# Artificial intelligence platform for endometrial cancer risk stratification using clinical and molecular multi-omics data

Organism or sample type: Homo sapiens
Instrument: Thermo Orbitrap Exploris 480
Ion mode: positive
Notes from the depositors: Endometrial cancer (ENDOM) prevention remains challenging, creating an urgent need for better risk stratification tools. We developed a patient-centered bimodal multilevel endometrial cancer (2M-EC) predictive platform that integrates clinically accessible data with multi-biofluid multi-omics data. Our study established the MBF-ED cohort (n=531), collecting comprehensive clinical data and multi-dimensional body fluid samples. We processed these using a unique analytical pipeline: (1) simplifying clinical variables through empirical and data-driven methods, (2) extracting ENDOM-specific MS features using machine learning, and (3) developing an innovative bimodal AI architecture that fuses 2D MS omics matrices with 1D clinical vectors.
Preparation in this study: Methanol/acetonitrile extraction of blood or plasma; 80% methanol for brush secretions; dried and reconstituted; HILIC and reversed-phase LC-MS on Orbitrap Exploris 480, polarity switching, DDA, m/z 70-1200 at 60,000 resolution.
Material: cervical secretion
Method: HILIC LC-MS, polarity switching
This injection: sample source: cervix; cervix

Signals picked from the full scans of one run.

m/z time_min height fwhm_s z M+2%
174.039 4.08 4.9e6 7 1 -
260.186 4.13 1.7e7 5 1 1
150.077 4.27 6.9e6 7 1 -
263.139 4.29 7.4e6 6 1 -
229.155 4.41 4.5e6 20 1 -
246.170 4.43 5.9e7 7 1 1
127.098 4.44 1.3e7 17 - -
233.150 4.49 5.3e6 7 1 -
127.098 4.55 2.7e7 23 - -
120.080 4.55 1.9e7 3 - -
281.107 4.58 5.2e6 6 1 -
120.080 4.60 1.1e8 3 1 -
166.086 4.60 8.7e7 6 1 -
103.054 4.60 1.0e7 7 1 -
121.084 4.60 1.0e7 6 1 -
188.071 4.62 3.7e7 7 1 -
205.097 4.62 6.8e6 7 1 -
130.109 4.65 6.7e6 11 1 -
86.097 4.67 1.1e7 2 - -
203.139 4.69 6.2e6 6 1 -
306.081 4.69 5.2e6 7 1 -
232.155 4.70 3.3e7 7 1 1
132.102 4.71 7.6e7 7 1 1
322.055 4.71 1.1e7 7 1 6
219.134 4.73 9.1e6 7 1 -
86.096 4.74 8.3e7 6 1 -
87.100 4.74 5.3e6 7 - -
255.091 4.80 1.4e7 5 1 5
326.255 4.82 1.2e7 7 1 -
130.097 4.83 6.1e6 7 1 -
118.086 4.84 2.0e7 3 - -
144.102 4.88 7.9e7 4 1 -
118.086 4.89 1.0e8 4 1 -
86.096 4.89 5.3e7 6 - -
140.068 4.89 6.1e6 5 1 -
156.042 4.89 4.8e6 7 1 8
247.202 4.93 5.3e6 7 1 -
104.107 5.02 2.4e8 17 1 -
105.110 5.02 1.5e7 12 1 -
150.058 5.02 1.2e7 7 - -
133.032 5.02 7.9e6 7 1 6
218.139 5.10 1.6e7 7 1 -
859.843 5.16 5.7e6 3 1 12
821.887 5.17 5.2e7 7 1 4
843.869 5.17 9.3e6 3 1 5
162.076 5.17 8.0e6 8 1 -
189.135 5.17 5.9e6 17 1 -
126.022 5.18 1.7e7 3 - -
282.120 5.22 1.1e7 10 1 -
946.902 5.22 8.2e6 5 1 8
269.161 5.22 5.6e6 6 1 -
126.022 5.23 1.4e8 7 1 5
108.011 5.23 5.5e6 7 1 4
72.081 5.28 1.0e7 2 - -
773.077 5.28 6.0e6 11 1 32
228.098 5.29 9.8e6 5 1 -
160.097 5.30 1.7e7 8 1 -
182.081 5.30 1.5e7 7 1 -
165.055 5.30 8.9e6 7 1 -
136.076 5.30 7.2e6 7 1 -
72.081 5.36 3.8e7 7 1 -
118.086 5.36 2.5e7 9 - -
268.127 5.37 5.4e6 6 1 -
104.107 5.40 4.8e7 15 - -
127.098 5.42 7.7e6 21 1 4
70.065 5.42 5.3e6 6 - -
229.155 5.43 1.8e7 7 1 -
112.087 5.44 5.5e6 11 - -
255.146 5.45 5.4e6 6 1 -
204.123 5.48 3.8e8 8 1 -
70.065 5.48 1.7e7 3 - -
241.155 5.48 1.1e7 7 1 -
145.050 5.48 6.9e6 8 1 -
262.165 5.48 4.6e6 8 1 -
85.028 5.49 1.7e7 8 1 -
116.071 5.50 6.7e7 6 - -
304.300 5.54 9.3e6 3 1 -
70.065 5.58 2.1e7 9 1 -
137.071 5.59 6.4e6 27 1 -
160.097 5.60 6.0e6 8 1 -
106.086 5.65 1.6e7 4 1 -
130.097 5.66 1.8e7 21 - -
70.065 5.70 1.1e7 15 - -
112.087 5.73 8.1e6 29 - -
162.113 5.74 1.0e7 8 - -
106.086 5.76 1.6e7 15 - -
248.150 5.76 1.2e7 7 1 -
136.062 5.76 6.5e6 24 1 -
230.096 5.77 7.0e6 7 1 5
253.109 5.88 1.9e7 15 - -
417.246 5.88 8.1e6 5 1 -
174.087 5.88 7.3e6 13 1 4
253.130 5.88 4.9e6 5 1 -
600.383 5.88 4.7e6 6 1 9
214.130 5.89 7.8e6 7 1 -
187.108 5.89 6.6e6 6 1 -
245.107 5.91 2.6e7 6 1 4
184.090 5.93 2.4e7 6 1 -
254.108 5.93 1.2e7 14 2 -
201.117 5.93 6.5e6 6 1 5
283.063 5.94 1.5e7 3 1 10
94.930 6.01 9.5e6 21 - -
176.875 6.03 4.2e7 20 - -
178.873 6.03 9.0e6 19 - -
90.055 6.15 1.3e7 9 1 -
170.033 6.15 1.0e7 7 1 -
132.076 6.19 1.5e8 8 1 -
103.039 6.32 7.8e6 10 - -
162.112 6.34 2.9e8 9 1 -
146.092 6.40 6.4e6 10 - -
274.188 6.41 1.3e7 5 1 -
129.066 6.41 6.2e6 7 - -
84.044 6.54 1.4e7 8 1 -
130.050 6.55 3.4e7 8 1 -
147.076 6.55 2.0e7 8 1 -
229.155 6.60 6.8e6 9 1 -
156.077 6.62 2.0e7 9 1 -
110.071 6.62 9.0e6 9 - -
203.114 6.64 7.9e6 7 - -
146.117 6.67 7.5e6 4 - -
148.060 6.68 1.9e7 5 - -
104.992 6.69 2.9e7 2 - -
144.927 6.70 5.2e6 14 - -
214.006 6.72 3.1e7 5 1 -
192.024 6.72 2.4e7 5 1 -
296.009 6.72 1.8e7 5 1 -
253.999 6.72 7.2e6 5 - -
401.973 6.72 5.7e6 5 - -
199.991 6.80 5.1e6 7 - -
280.092 6.83 7.0e7 9 1 1
221.019 6.83 1.0e7 9 - -
258.110 6.83 7.2e6 9 - -
668.894 6.84 7.2e6 17 - -
267.045 6.84 6.4e6 10 - -
414.955 6.84 5.3e6 17 - -
268.999 6.86 1.3e8 16 1 -
104.992 6.86 8.6e7 17 1 -
186.995 6.86 7.8e7 17 - -
292.960 6.86 4.0e7 17 1 -
433.004 6.86 2.0e7 15 1 -
515.007 6.86 1.7e7 14 1 -
538.969 6.86 1.7e7 16 1 -
104.107 6.86 1.6e7 9 - -
620.972 6.86 1.3e7 15 1 -
374.963 6.86 1.2e7 17 1 -
250.949 6.86 1.0e7 20 - -
562.930 6.86 1.0e7 17 - -
644.933 6.86 1.0e7 16 1 -
351.001 6.86 9.1e6 17 - -
702.974 6.86 8.1e6 7 1 -
496.958 6.86 7.8e6 17 1 -
726.936 6.86 7.7e6 15 - -
597.010 6.86 6.0e6 13 1 -
784.977 6.86 5.8e6 5 1 -
578.961 6.86 5.6e6 17 - -
832.899 6.86 5.5e6 9 - -
128.953 6.87 1.0e8 19 - -
226.988 6.87 1.8e7 19 1 -
456.965 6.87 1.2e7 17 1 -
398.924 6.87 1.2e7 19 - -
480.927 6.87 1.0e7 18 1 -
365.105 6.87 9.8e6 11 1 -
144.985 6.87 8.5e6 19 - -
198.974 6.87 7.7e6 9 - -
750.897 6.87 6.8e6 13 - -
362.095 6.87 6.1e6 8 - -
808.938 6.87 5.7e6 7 1 -
602.922 6.87 5.3e6 18 1 -
332.952 6.89 7.1e6 20 - -
586.891 6.89 5.9e6 17 - -
304.300 6.92 1.1e7 4 - -
520.919 6.94 5.8e6 18 - -
438.916 6.94 5.6e6 19 - -
504.888 6.96 5.3e6 17 - -
316.921 6.97 1.6e7 20 1 -
274.911 6.97 7.4e6 32 - -
356.913 6.97 6.3e6 26 - -
234.918 6.97 6.1e6 32 - -
340.882 6.97 5.0e6 24 - -
422.885 6.97 4.7e6 19 - -
246.924 7.02 7.6e6 6 - -
328.926 7.02 6.0e6 5 - -
142.938 7.02 4.8e6 5 - -
164.920 7.03 2.5e7 6 - -
128.953 7.33 1.8e7 5 - -
246.156 7.40 1.0e7 9 1 -
104.107 7.73 6.7e6 3 - -
527.158 7.85 3.6e7 8 1 5
304.300 7.96 6.8e6 3 1 -
272.172 8.06 7.4e6 13 1 -
304.300 8.27 9.5e6 3 1 -
184.073 8.49 2.5e7 27 - -
689.211 8.49 1.1e7 9 1 8
175.119 9.15 9.6e7 25 1 -
130.086 9.22 5.6e6 18 1 -
147.113 9.22 5.2e6 15 1 -
507.253 9.38 5.2e6 8 3 -
118.086 9.84 4.9e6 63 - -
616.176 9.97 9.0e6 15 - -
74.096 10.59 5.3e6 3 - -
74.096 10.81 1.2e7 6 - -
74.096 10.88 1.4e7 5 - -
74.096 10.96 1.4e7 5 - -
74.096 11.15 1.5e7 12 - -
74.096 11.24 1.5e7 5 1 -
74.096 11.35 1.6e7 12 1 -
74.096 11.52 1.6e7 7 1 -
102.128 11.60 4.5e6 8 - -
74.096 11.61 1.6e7 7 - -
102.128 11.67 4.6e6 5 - -
74.096 11.73 1.6e7 8 - -
102.128 11.74 4.7e6 5 - -
74.096 11.86 1.7e7 5 - -
102.128 11.87 5.2e6 11 - -
